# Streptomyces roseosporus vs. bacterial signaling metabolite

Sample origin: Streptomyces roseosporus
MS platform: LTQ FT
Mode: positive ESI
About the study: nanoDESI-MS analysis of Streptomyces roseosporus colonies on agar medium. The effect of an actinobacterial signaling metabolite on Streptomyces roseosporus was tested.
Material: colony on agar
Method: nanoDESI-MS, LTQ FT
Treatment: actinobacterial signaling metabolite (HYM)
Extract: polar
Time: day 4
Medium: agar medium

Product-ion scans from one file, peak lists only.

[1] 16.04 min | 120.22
strong (>30%): 57.83 58.80 59.84 73.87 101.85
medium (5-30%): 100.86 102.95 107.77
weak (<5%): 72.01 72.92 93.03 98.99 108.43 116.80

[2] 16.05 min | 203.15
strong (>30%): 73.82 143.00 184.93
medium (5-30%): 85.93 112.79 117.94 144.12 155.93 157.02 158.10 167.02 174.13 183.97 186.13

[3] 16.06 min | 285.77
strong (>30%): 167.89 267.04 268.11
medium (5-30%): 155.90 239.00 251.11 255.06 257.04 269.08
weak (<5%): 153.97 166.00 208.01 225.15 226.07

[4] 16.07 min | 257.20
strong (>30%): 109.88 212.07 239.92
medium (5-30%): 210.00 213.28 239.01 246.95
weak (<5%): 83.77 137.82 173.13 213.95 230.09 240.94

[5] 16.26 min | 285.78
strong (>30%): 167.86 267.02 268.14
medium (5-30%): 154.04 155.88 208.11 224.97 226.13 251.10 254.87 257.09 269.05 276.55
weak (<5%): 240.91

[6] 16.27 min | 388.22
strong (>30%): 207.95
medium (5-30%): 118.00 227.03 270.06 271.12 273.01 297.97 327.89 342.99 344.07 369.14 370.17 371.13
weak (<5%): 344.97

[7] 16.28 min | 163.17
strong (>30%): 59.86 102.89
medium (5-30%): 84.85 101.89 143.97 144.97
weak (<5%): 60.85 103.87 106.92 116.04 130.95 134.97 146.07 151.00

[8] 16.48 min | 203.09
strong (>30%): 73.87 142.96 185.03
medium (5-30%): 85.91 97.85 112.97 117.98 131.97 158.01 173.76 175.13 185.93 192.11 193.99

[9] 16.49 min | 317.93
strong (>30%): 167.89 187.88 299.00
medium (5-30%): 300.06
weak (<5%): 117.97 136.90 169.91 189.04 227.10 256.81 270.90 273.05 274.02 284.32

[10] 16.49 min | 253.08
strong (>30%): 194.08 195.07 237.07
medium (5-30%): 185.01 212.03 220.05
weak (<5%): 139.94 148.90 164.92 192.90 208.01 209.00 235.03 236.03

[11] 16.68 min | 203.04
strong (>30%): 73.84 142.94 184.91
medium (5-30%): 112.86 117.96 132.00 140.07 157.96 172.08 174.01 183.88 186.02 191.90
weak (<5%): 86.05

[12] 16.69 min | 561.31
strong (>30%): 345.85 431.13 542.12 543.10 544.07 545.17
medium (5-30%): 374.90 377.04 445.23 516.16 517.05 518.22 530.21 551.34
